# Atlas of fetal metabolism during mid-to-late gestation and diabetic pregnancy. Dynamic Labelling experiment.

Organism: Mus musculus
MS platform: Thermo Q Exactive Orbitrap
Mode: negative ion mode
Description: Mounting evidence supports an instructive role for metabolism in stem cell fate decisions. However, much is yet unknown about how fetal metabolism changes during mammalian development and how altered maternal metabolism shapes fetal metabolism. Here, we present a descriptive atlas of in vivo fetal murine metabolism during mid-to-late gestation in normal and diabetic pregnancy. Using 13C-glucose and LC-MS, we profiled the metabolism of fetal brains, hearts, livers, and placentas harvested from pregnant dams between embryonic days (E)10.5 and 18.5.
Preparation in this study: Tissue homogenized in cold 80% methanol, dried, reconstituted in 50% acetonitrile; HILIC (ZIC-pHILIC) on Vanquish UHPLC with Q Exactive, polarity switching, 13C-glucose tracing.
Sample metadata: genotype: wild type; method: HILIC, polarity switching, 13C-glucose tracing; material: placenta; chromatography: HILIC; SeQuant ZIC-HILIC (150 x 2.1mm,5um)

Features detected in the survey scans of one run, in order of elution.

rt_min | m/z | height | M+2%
10.66 | 424.0250 | 2.5e4 | -
10.66 | 547.9200 | 2.2e4 | -
10.66 | 394.9506 | 2.0e4 | -
10.66 | 338.0031 | 2.0e4 | -
10.66 | 290.9490 | 1.9e4 | -
10.66 | 232.9871 | 1.8e4 | -
10.66 | 94.9822 | 1.7e4 | -
10.66 | 416.9144 | 1.5e4 | -
10.66 | 199.1324 | 1.3e4 | -
10.66 | 269.2111 | 1.2e4 | -
10.72 | 191.0109 | 1.1e5 | -
10.72 | 175.0232 | 9.1e4 | -
10.72 | 157.0127 | 5.2e4 | -
10.72 | 111.0112 | 4.3e4 | -
10.72 | 205.0336 | 3.7e4 | -
10.72 | 386.0314 | 3.3e4 | -
10.72 | 184.9534 | 3.2e4 | -
10.72 | 256.9641 | 2.2e4 | -
10.72 | 136.8900 | 2.1e4 | -
10.72 | 131.0347 | 1.8e4 | -
10.72 | 224.0816 | 1.5e4 | -
10.72 | 374.2429 | 1.3e4 | -
10.72 | 205.1584 | 1.2e4 | -
10.72 | 152.0449 | 1.2e4 | -
10.72 | 131.0698 | 1.1e4 | -
10.72 | 94.0283 | 1.1e4 | -
10.78 | 259.0213 | 1.3e5 | -
10.78 | 241.0106 | 4.2e4 | -
10.78 | 398.9537 | 1.8e4 | -
10.78 | 160.0499 | 1.4e4 | -
10.78 | 146.9858 | 1.2e4 | -
10.78 | 108.0552 | 1.1e4 | -
10.78 | 123.0184 | 1.0e4 | -
10.78 | 125.0956 | 1.0e4 | -
10.78 | 164.0448 | 9.4e3 | -
10.83 | 304.0772 | 1.6e5 | -
10.83 | 168.9891 | 1.0e5 | -
10.83 | 260.8911 | 1.0e5 | -
10.83 | 286.0668 | 1.0e5 | -
10.83 | 369.5880 | 9.5e4 | -
10.83 | 238.9090 | 5.7e4 | -
10.83 | 615.0889 | 4.7e4 | -
10.83 | 198.9528 | 4.4e4 | -
10.83 | 354.8937 | 4.4e4 | -
10.83 | 382.9510 | 4.2e4 | -
10.83 | 326.0590 | 3.6e4 | -
10.83 | 220.8983 | 3.4e4 | -
10.83 | 762.1662 | 2.9e4 | -
10.83 | 480.9279 | 2.1e4 | -
10.83 | 305.0435 | 1.9e4 | -
10.83 | 138.9785 | 1.9e4 | -
10.83 | 448.8963 | 1.8e4 | -
10.83 | 376.9426 | 1.8e4 | -
10.83 | 348.0406 | 1.6e4 | -
10.83 | 276.8651 | 1.5e4 | -
10.83 | 438.9462 | 1.4e4 | -
10.83 | 177.0905 | 1.3e4 | -
10.83 | 140.0449 | 1.1e4 | -
10.83 | 246.0561 | 1.0e4 | -
10.88 | 166.9735 | 1.2e5 | -
10.88 | 286.9326 | 7.5e4 | -
10.88 | 554.0840 | 5.6e4 | -
10.88 | 240.8694 | 5.4e4 | -
10.88 | 238.8685 | 3.6e4 | -
10.88 | 237.8698 | 3.2e4 | -
10.88 | 239.8699 | 2.2e4 | -
10.88 | 242.8716 | 1.9e4 | -
10.88 | 332.9118 | 1.6e4 | -
10.88 | 426.9142 | 1.5e4 | -
10.88 | 197.9564 | 1.4e4 | -
10.88 | 176.9341 | 1.2e4 | -
10.88 | 208.9330 | 1.1e4 | -
10.88 | 125.0228 | 9.3e3 | -
10.93 | 308.9145 | 4.1e4 | -
10.93 | 330.8963 | 2.9e4 | -
10.93 | 145.0126 | 1.9e4 | -
10.93 | 352.8779 | 1.2e4 | -
10.99 | 198.0769 | 1.2e4 | -
11.05 | 368.9974 | 7.6e4 | -
11.05 | 149.9850 | 1.8e4 | -
11.05 | 223.1163 | 1.6e4 | -
11.05 | 436.8421 | 1.3e4 | -
11.05 | 359.8899 | 1.2e4 | -
11.05 | 348.8806 | 9.4e3 | -
11.05 | 224.9051 | 8.0e3 | -
11.11 | 220.9348 | 4.4e4 | -
11.11 | 320.9767 | 2.2e4 | -
11.11 | 220.9171 | 1.4e4 | -
11.11 | 286.9239 | 1.0e4 | -
11.11 | 167.9428 | 9.8e3 | -
11.11 | 527.9686 | 8.2e3 | -
11.11 | 321.8939 | 8.0e3 | -
11.17 | 818.2585 | 2.3e4 | -
11.17 | 166.0453 | 1.5e4 | -
11.17 | 526.8166 | 9.1e3 | -
11.17 | 300.8833 | 9.0e3 | -
11.17 | 200.1723 | 8.3e3 | -
11.17 | 346.0543 | 8.1e3 | -
11.22 | 360.8864 | 2.8e4 | -
11.22 | 260.9277 | 2.5e4 | -
11.22 | 216.1340 | 2.4e4 | -
11.22 | 248.0222 | 2.0e4 | -
11.22 | 282.9096 | 2.0e4 | -
11.22 | 420.8529 | 1.6e4 | -
11.28 | 204.0321 | 2.4e4 | -
11.28 | 194.8949 | 1.8e4 | -
11.28 | 161.0916 | 1.4e4 | -
11.28 | 116.9323 | 1.3e4 | -
11.28 | 211.1046 | 1.3e4 | -
11.34 | 114.9325 | 1.4e5 | -
11.34 | 192.9099 | 1.3e5 | -
11.34 | 196.9018 | 1.1e5 | -
11.34 | 131.0810 | 1.1e5 | -
11.34 | 118.9253 | 6.7e4 | -
11.34 | 99.9242 | 6.2e4 | -
11.34 | 189.1230 | 5.0e4 | -
11.34 | 350.8588 | 3.9e4 | -
11.34 | 274.8796 | 3.7e4 | -
11.34 | 644.9698 | 2.8e4 | -
11.34 | 178.9015 | 2.5e4 | -
11.34 | 899.2849 | 2.2e4 | -
11.34 | 244.8735 | 2.0e4 | -
11.34 | 138.9088 | 1.8e4 | -
11.34 | 156.9194 | 1.6e4 | -
11.34 | 319.8976 | 1.3e4 | -
11.34 | 103.0021 | 7.4e3 | -
11.39 | 543.9627 | 1.7e5 | -
11.39 | 497.0631 | 1.3e5 | -
11.39 | 85.0280 | 1.0e5 | -
11.39 | 565.9445 | 9.9e4 | -
11.39 | 402.9930 | 9.3e4 | -
11.39 | 273.8819 | 8.6e4 | -
11.39 | 601.0061 | 7.1e4 | -
11.39 | 176.8938 | 5.4e4 | -
11.39 | 622.9879 | 5.2e4 | -
11.39 | 113.0228 | 3.6e4 | -
11.39 | 194.9136 | 2.2e4 | -
11.39 | 519.0447 | 2.1e4 | -
11.39 | 270.8874 | 2.0e4 | -
11.39 | 116.9322 | 1.8e4 | -
11.39 | 194.9118 | 1.6e4 | -
11.39 | 177.9016 | 1.3e4 | -
11.39 | 541.0266 | 1.2e4 | -
11.39 | 135.0282 | 1.2e4 | -
11.39 | 267.9566 | 1.2e4 | -
11.39 | 105.0542 | 9.1e3 | -
11.39 | 322.8835 | 8.4e3 | -
11.45 | 587.9264 | 6.1e4 | -
11.45 | 362.0491 | 5.8e4 | -
11.45 | 609.9082 | 3.7e4 | -
11.45 | 136.9414 | 3.1e4 | -
11.45 | 127.0385 | 1.5e4 | -
11.45 | 149.0592 | 8.7e3 | -
11.45 | 116.9194 | 8.1e3 | -
11.51 | 237.0979 | 2.3e4 | -
11.51 | 980.3107 | 1.5e4 | -
11.51 | 310.9007 | 9.5e3 | -
11.51 | 262.1438 | 7.8e3 | -
11.56 | 298.9122 | 3.0e4 | -
11.56 | 589.9086 | 1.2e4 | -
11.56 | 229.9339 | 1.1e4 | -
11.62 | 208.9331 | 2.6e4 | -
11.62 | 370.8706 | 2.1e4 | -
11.62 | 258.9022 | 1.7e4 | -
11.62 | 96.9867 | 1.6e4 | -
11.62 | 388.9428 | 1.6e4 | -
11.62 | 120.9948 | 1.3e4 | -
11.62 | 286.9108 | 1.2e4 | -
11.62 | 210.9301 | 1.1e4 | -
11.62 | 330.8788 | 1.0e4 | -
11.62 | 413.9579 | 7.7e3 | -
11.62 | 426.9736 | 7.5e3 | -
11.67 | 440.8582 | 2.4e4 | -
11.67 | 178.0528 | 8.0e3 | -
11.67 | 382.8640 | 7.7e3 | -
11.67 | 125.0592 | 6.9e3 | -
11.73 | 334.8947 | 1.5e5 | -
11.73 | 206.9485 | 1.1e5 | -
11.73 | 236.9201 | 1.3e4 | -
11.73 | 240.8883 | 1.2e4 | -
11.73 | 358.8790 | 1.1e4 | -
11.73 | 253.9050 | 1.0e4 | -
11.73 | 297.9159 | 7.8e3 | -
11.73 | 176.9277 | 6.4e3 | -
11.78 | 128.0701 | 7.6e4 | -
11.78 | 187.1437 | 6.5e4 | -
11.78 | 320.8942 | 4.4e4 | -
11.78 | 416.8400 | 2.7e4 | -
11.78 | 343.8948 | 2.4e4 | -
11.78 | 286.8892 | 1.7e4 | -
11.78 | 307.9937 | 1.6e4 | -
11.78 | 426.8575 | 1.3e4 | -
11.78 | 96.9911 | 1.0e4 | -
11.78 | 298.8945 | 7.9e3 | -
11.78 | 271.2268 | 7.8e3 | -
11.78 | 193.0708 | 7.4e3 | -
11.78 | 259.9197 | 6.8e3 | -
11.84 | 114.9325 | 1.1e5 | -
11.84 | 192.9099 | 9.5e4 | -
11.84 | 134.8930 | 8.2e4 | -
11.84 | 400.8661 | 7.9e4 | -
11.84 | 350.8686 | 4.5e4 | -
11.84 | 417.9736 | 4.1e4 | -
11.84 | 274.8796 | 2.6e4 | -
11.84 | 178.9015 | 2.4e4 | -
11.84 | 270.8872 | 1.8e4 | -
11.84 | 116.9226 | 1.5e4 | -
11.84 | 116.9326 | 1.5e4 | -
11.84 | 156.9194 | 1.5e4 | -
11.84 | 293.8975 | 1.3e4 | -
11.84 | 347.9860 | 1.3e4 | -
11.84 | 361.0023 | 1.1e4 | -
11.84 | 398.8712 | 9.3e3 | -
11.84 | 417.1778 | 7.9e3 | -
11.84 | 248.8939 | 6.8e3 | -
11.84 | 223.1327 | 5.9e3 | -
11.90 | 273.8819 | 5.8e4 | -
11.90 | 118.9253 | 5.2e4 | -
11.90 | 176.8938 | 3.4e4 | -
11.90 | 350.8588 | 3.0e4 | -
11.90 | 483.9449 | 2.5e4 | -
11.90 | 246.8967 | 2.0e4 | -
11.90 | 166.0453 | 1.8e4 | -
11.90 | 138.9088 | 1.4e4 | -
11.90 | 380.8606 | 1.2e4 | -
11.90 | 434.8529 | 1.1e4 | -
11.90 | 279.9054 | 9.1e3 | -
11.90 | 448.8383 | 7.5e3 | -
11.90 | 315.8838 | 7.5e3 | -
11.90 | 184.9364 | 6.9e3 | -
11.96 | 196.9018 | 7.2e4 | -
11.96 | 310.8762 | 6.7e4 | -
11.96 | 144.9738 | 3.4e4 | -
11.96 | 136.8900 | 2.5e4 | -
11.96 | 321.0100 | 2.1e4 | -
11.96 | 180.9246 | 1.6e4 | -
11.96 | 194.9135 | 1.5e4 | -
11.96 | 196.9273 | 1.3e4 | -
11.96 | 246.0561 | 1.3e4 | -
11.96 | 280.8810 | 1.2e4 | -
11.96 | 116.9318 | 1.2e4 | -
11.96 | 520.8084 | 9.4e3 | -
11.96 | 135.8932 | 9.1e3 | -
11.96 | 122.0313 | 8.5e3 | -
11.96 | 320.8734 | 8.1e3 | -
12.01 | 286.0120 | 1.6e4 | -
12.01 | 542.7902 | 8.4e3 | -
12.01 | 146.9643 | 7.3e3 | -
12.01 | 202.9511 | 6.3e3 | -
12.07 | 165.0177 | 5.4e4 | -
12.07 | 209.0077 | 3.7e4 | -
12.07 | 327.9836 | 1.2e4 | -
12.07 | 351.8584 | 1.1e4 | -
12.07 | 286.9239 | 9.2e3 | -
12.07 | 292.1906 | 7.2e3 | -
12.13 | 507.1781 | 2.9e4 | -
12.13 | 112.9357 | 2.2e4 | -
12.13 | 529.1600 | 1.5e4 | -
12.13 | 359.8690 | 1.1e4 | -
12.13 | 116.0238 | 8.0e3 | -
12.13 | 144.0650 | 7.6e3 | -
12.18 | 345.1263 | 7.8e4 | -
12.18 | 367.1080 | 3.7e4 | -
12.18 | 473.0718 | 2.2e4 | -
12.18 | 407.1003 | 1.8e4 | -
12.18 | 210.0791 | 8.4e3 | -
12.18 | 392.8326 | 7.2e3 | -
12.24 | 187.1186 | 3.0e4 | -
12.24 | 166.0454 | 1.8e4 | -
12.30 | 371.0406 | 2.3e4 | -
12.30 | 199.1048 | 2.1e4 | -
12.30 | 305.0693 | 1.8e4 | -
12.30 | 234.9435 | 1.4e4 | -
12.30 | 217.0711 | 1.2e4 | -
12.30 | 411.0328 | 1.2e4 | -
12.30 | 152.0449 | 9.1e3 | -
12.30 | 169.1218 | 8.5e3 | -
12.30 | 115.0497 | 8.5e3 | -
12.30 | 413.9576 | 7.0e3 | -
12.30 | 259.9195 | 6.8e3 | -
12.36 | 277.9234 | 6.6e4 | -
12.36 | 460.8452 | 1.5e4 | -
12.36 | 157.0966 | 1.2e4 | -
12.36 | 160.8910 | 9.5e3 | -
12.36 | 250.0354 | 9.3e3 | -
12.36 | 136.9348 | 8.2e3 | -
12.36 | 159.8922 | 8.2e3 | -
12.36 | 274.9238 | 7.5e3 | -
12.41 | 140.9765 | 1.3e5 | -
12.41 | 178.9324 | 2.2e4 | -
12.41 | 523.9371 | 1.5e4 | -
12.41 | 506.8294 | 8.7e3 | -
12.41 | 224.9051 | 6.7e3 | -
12.47 | 294.9023 | 1.4e5 | -
12.47 | 244.9045 | 8.3e4 | -
12.47 | 312.9129 | 6.3e4 | -
12.47 | 268.9233 | 5.6e4 | -
12.47 | 234.9313 | 1.4e4 | -
12.47 | 482.8232 | 1.3e4 | -
12.47 | 368.8816 | 9.8e3 | -
12.47 | 499.9189 | 9.4e3 | -
12.47 | 141.0541 | 7.9e3 | -
12.53 | 476.8173 | 1.2e4 | -
12.53 | 433.9471 | 1.0e4 | -
12.53 | 326.8500 | 8.5e3 | -
12.53 | 192.1015 | 7.9e3 | -
12.53 | 149.0592 | 7.6e3 | -
12.53 | 348.8810 | 7.2e3 | -
12.59 | 200.9558 | 8.4e3 | -
12.65 | 172.0599 | 1.4e5 | -
12.65 | 407.9881 | 1.3e5 | -
12.65 | 110.0232 | 1.1e5 | -
12.65 | 111.0072 | 1.1e5 | -
12.65 | 146.0443 | 7.9e4 | -
12.65 | 159.5259 | 7.8e4 | -
12.65 | 128.5257 | 7.0e4 | -
12.65 | 258.9198 | 4.2e4 | -
12.65 | 401.9803 | 3.6e4 | -
12.65 | 513.9517 | 3.0e4 | -
12.65 | 173.0075 | 2.6e4 | -
12.65 | 336.8970 | 2.6e4 | -
12.65 | 196.0600 | 2.5e4 | -
12.65 | 292.8902 | 2.1e4 | -
12.65 | 276.9309 | 1.9e4 | -
12.65 | 199.0054 | 1.7e4 | -
12.65 | 257.9235 | 1.5e4 | -
12.65 | 154.0493 | 1.3e4 | -
12.65 | 194.9136 | 1.0e4 | -
12.65 | 184.0604 | 8.5e3 | -
12.70 | 260.1280 | 9.7e3 | -
12.70 | 242.8716 | 8.6e3 | -
12.70 | 140.0336 | 8.0e3 | -
12.70 | 239.8699 | 8.0e3 | -
12.70 | 125.0592 | 7.7e3 | -
12.82 | 232.9233 | 1.6e5 | -
12.82 | 174.9531 | 5.8e4 | -
12.82 | 156.9425 | 3.9e4 | -
12.82 | 221.1533 | 1.7e4 | -
12.82 | 221.0805 | 1.0e4 | -
12.82 | 185.9630 | 8.6e3 | -
12.82 | 137.0228 | 8.1e3 | -
12.87 | 462.9891 | 6.6e4 | -
12.87 | 502.9813 | 3.5e4 | -
12.87 | 381.2013 | 1.6e4 | -
12.87 | 584.9260 | 1.0e4 | -
12.87 | 178.0607 | 7.2e3 | -
12.92 | 397.0172 | 9.9e4 | -
12.92 | 173.9559 | 7.9e4 | -
12.92 | 525.1113 | 6.0e4 | -
12.92 | 419.1480 | 5.9e4 | -
12.92 | 300.0539 | 5.2e4 | -
12.92 | 356.1844 | 4.8e4 | -
12.92 | 353.1766 | 4.8e4 | -
12.92 | 145.0907 | 4.5e4 | -
12.92 | 287.0377 | 4.3e4 | -
12.92 | 269.0719 | 4.0e4 | -
12.92 | 374.1324 | 4.0e4 | -
12.92 | 307.0276 | 3.6e4 | -
12.92 | 327.0300 | 3.6e4 | -
12.92 | 145.0918 | 3.4e4 | -
12.92 | 337.1841 | 3.2e4 | -
12.92 | 406.0177 | 2.5e4 | -
12.92 | 631.0755 | 2.5e4 | -
12.92 | 480.0961 | 2.4e4 | -
12.92 | 233.9228 | 2.4e4 | -
12.92 | 199.0683 | 2.3e4 | -
12.92 | 488.9803 | 2.1e4 | -
12.92 | 329.1581 | 1.9e4 | -
12.92 | 477.1057 | 1.7e4 | -
12.92 | 145.0893 | 1.7e4 | -
12.92 | 448.9882 | 1.6e4 | -
12.92 | 267.0354 | 1.6e4 | -
12.92 | 455.1247 | 1.5e4 | -
12.92 | 340.0461 | 1.5e4 | -
12.92 | 482.9720 | 1.4e4 | -
12.92 | 457.0178 | 1.4e4 | -
12.92 | 475.1139 | 1.3e4 | -
12.92 | 504.9531 | 1.3e4 | -
12.92 | 379.0409 | 1.1e4 | -
12.92 | 165.0626 | 1.1e4 | -
12.92 | 116.9193 | 1.0e4 | -
12.92 | 671.0676 | 1.0e4 | -
12.92 | 172.9910 | 8.7e3 | -
12.92 | 122.0312 | 6.9e3 | -
12.98 | 115.9191 | 9.8e4 | -
12.98 | 459.1403 | 7.2e4 | -
12.98 | 265.0558 | 6.6e4 | -
12.98 | 230.0743 | 6.1e4 | -
12.98 | 251.0612 | 5.8e4 | -
12.98 | 143.0810 | 5.1e4 | -
12.98 | 372.9988 | 4.9e4 | -
12.98 | 181.0577 | 4.9e4 | -
12.98 | 223.0866 | 4.7e4 | -
12.98 | 146.0938 | 4.6e4 | -
12.98 | 440.1039 | 3.8e4 | -
12.98 | 334.1402 | 3.7e4 | -
12.98 | 565.1037 | 3.5e4 | -
12.98 | 144.0439 | 3.1e4 | -
12.98 | 141.0653 | 3.1e4 | -
12.98 | 188.0338 | 2.9e4 | -
